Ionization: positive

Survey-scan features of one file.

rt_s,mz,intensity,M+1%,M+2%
397,359.197,4.4e3,28,-
397,343.224,1.4e4,26,-
397,321.241,3.5e3,19,-
398,508.375,1.7e4,27,-
398,331.262,1.1e4,21,-
398,229.142,4.1e3,-,-
398,273.663,4.8e3,-,-
398,786.599,3.8e3,44,-
398,782.561,3.3e3,-,-
398,506.358,7.1e3,30,-
398,780.512,5.4e3,43,-
399,303.230,7.9e3,-,-
399,279.233,5.6e3,-,-
399,437.198,3.3e3,-,-
400,317.211,3.4e3,-,-
400,736.481,6.8e3,48,-
400,510.354,5.4e3,34,-
401,363.249,1.0e4,22,-
401,566.345,3.4e3,33,-
401,285.228,3.3e3,-,-
402,692.456,7.0e3,37,-
402,151.096,4.6e3,-,-
402,516.383,3.5e3,-,-
402,372.273,5.4e3,-,-
402,394.349,5.0e3,-,-
402,345.197,3.8e3,-,-
402,305.266,1.8e4,17,-
402,350.325,1.4e4,22,-
402,349.291,1.3e4,-,-
402,465.315,5.7e3,-,-
402,150.100,4.0e3,-,-
402,722.498,3.2e3,-,-
403,704.577,5.8e3,-,-
403,428.334,5.0e3,-,-
403,678.477,4.8e3,34,-
403,472.364,4.7e3,30,-
403,307.262,6.9e3,23,-
403,399.259,3.3e3,-,-
404,115.963,8.1e3,-,-
404,648.431,6.5e3,40,13
404,452.314,5.8e3,26,-
404,634.449,5.9e3,34,-
405,319.223,4.7e3,-,-
405,261.130,4.0e3,-,-
405,255.945,7.2e3,-,-
406,590.422,6.7e3,39,-
406,604.403,5.3e3,40,-
406,761.579,4.5e3,34,-
407,349.271,6.8e3,-,-
407,126.989,3.3e3,-,-
407,387.248,5.9e3,26,-
407,303.235,3.7e3,-,-
407,546.398,6.3e3,37,-
407,231.907,3.6e3,-,-
408,605.548,6.4e3,-,-
408,394.268,5.1e3,29,-
408,560.383,5.0e3,32,-
408,502.369,4.2e3,30,-
408,317.205,3.5e3,-,-
408,627.528,4.6e3,43,-
409,507.325,4.0e3,32,-
409,261.130,3.9e3,-,-
409,463.300,4.2e3,-,-
410,297.241,6.9e3,-,-
410,360.361,6.1e3,23,-
410,419.276,5.2e3,-,-
410,430.388,4.4e3,29,-
410,471.327,3.2e3,-,-
410,303.230,6.4e3,22,-
410,452.312,4.6e3,25,-
410,516.360,4.5e3,-,-
410,722.513,4.1e3,43,-
410,317.211,3.3e3,-,-
411,324.289,8.2e3,25,-
411,229.142,4.5e3,-,-
411,197.916,3.4e3,-,-
412,346.270,1.1e4,-,-
412,348.289,4.2e3,-,-
412,370.269,1.1e4,-,-
412,399.319,4.1e3,-,-
413,218.148,3.2e3,-,-
413,117.959,3.4e3,-,-
414,782.563,4.7e3,-,-
415,524.370,8.6e3,28,-
415,312.359,3.2e3,-,-
415,400.376,4.3e3,28,-
416,146.979,4.2e3,-,-
416,225.911,1.2e4,-,-
416,413.265,5.3e3,-,-
416,229.142,4.4e3,-,-
416,201.975,3.3e3,-,-
417,82.017,3.9e3,-,-
418,309.203,1.7e4,-,-
418,82.014,3.5e3,-,-
418,218.151,3.2e3,-,-
419,229.139,4.7e3,-,-
419,305.248,3.2e3,-,-
420,450.289,4.8e3,-,-
420,441.188,1.4e4,18,9
420,425.426,6.2e3,-,-
420,448.291,4.6e3,-,-
420,403.232,3.5e3,-,-
421,332.332,1.4e4,-,-
421,318.877,1.1e4,-,-
421,338.342,9.7e3,-,-
421,231.905,8.3e3,-,-
421,280.095,7.1e3,-,-
421,151.034,6.9e3,-,-
421,255.945,6.6e3,-,-
421,101.954,5.9e3,-,-
421,272.936,3.5e3,-,-
421,504.305,5.5e3,29,-
421,464.314,3.6e3,-,-
422,341.301,4.3e3,-,-
422,228.229,3.3e3,-,-
423,472.361,4.4e3,-,-
423,608.322,3.5e3,42,-
423,124.961,3.3e3,-,-
423,546.353,1.4e4,29,-
423,281.662,1.3e4,-,-
423,428.337,4.4e3,-,-
423,104.107,2.3e4,6,-
423,362.243,3.7e3,-,-
424,735.414,3.7e3,-,-
424,340.284,6.7e3,-,-
425,261.130,5.2e3,-,-
426,708.493,9.0e3,-,-
426,724.530,4.5e3,-,-
426,217.107,6.9e3,-,-
426,352.282,3.7e3,-,-
426,273.917,3.3e3,-,-
426,166.104,3.2e3,-,-
427,341.264,3.8e3,-,-
427,371.766,5.5e3,-,-
427,297.239,5.5e3,16,-
427,343.786,3.7e3,-,-
427,752.515,3.4e3,42,-
427,218.151,3.2e3,-,-
427,372.280,3.5e3,-,-
428,398.762,3.9e3,-,-
428,783.563,3.5e3,-,-
429,217.104,7.5e3,-,-
429,550.389,5.4e3,30,-
429,706.526,6.4e3,37,-
429,472.364,4.4e3,-,-
429,167.988,3.9e3,-,-
429,516.384,3.5e3,-,-
430,337.102,5.3e3,-,-
430,383.200,3.2e3,-,-
430,358.293,7.4e3,-,-
430,399.769,5.2e3,-,-
431,780.548,4.7e3,-,-
432,285.221,9.0e3,-,-
432,388.392,5.4e3,34,-
432,267.210,3.2e3,-,-
433,359.151,9.8e3,23,-
433,217.107,7.0e3,-,-
433,325.200,6.7e3,28,33
433,409.165,4.1e3,25,-
433,347.194,3.7e3,-,-
433,300.288,7.4e3,23,-
433,357.145,4.6e3,-,-
433,252.643,3.6e3,-,-
433,751.389,1.4e4,-,-
433,468.343,4.4e3,-,-
434,354.282,4.2e3,-,-
434,343.792,4.4e3,-,-
434,510.390,4.1e3,-,-
435,721.406,4.6e3,-,-
435,508.379,4.1e3,-,-
435,526.312,9.5e3,25,-
435,721.396,5.2e3,47,-
435,510.396,4.6e3,32,-
435,331.264,4.0e3,-,-
436,548.296,3.3e3,-,-
436,186.980,3.5e3,-,-
436,282.281,3.2e3,-,-
437,317.181,8.0e3,19,-
437,335.155,4.8e3,23,-
437,359.238,3.3e3,29,-
437,427.304,4.3e3,-,-
438,810.592,7.0e3,-,-
438,384.307,6.4e3,-,-
438,347.257,5.4e3,-,-
438,751.410,9.6e3,45,-
438,340.393,5.2e3,-,-
438,492.342,4.3e3,-,-
439,184.986,9.6e3,8,-
439,307.264,7.7e3,25,-
439,428.333,6.0e3,-,-
439,229.142,5.7e3,-,-
439,478.327,4.8e3,-,-
439,445.339,3.3e3,-,-
439,450.291,5.3e3,-,-
439,788.606,3.3e3,-,-
439,142.980,8.4e3,-,-
439,471.332,3.4e3,-,-
440,317.177,8.0e3,-,-
440,335.150,5.9e3,23,-
440,427.311,4.5e3,-,-
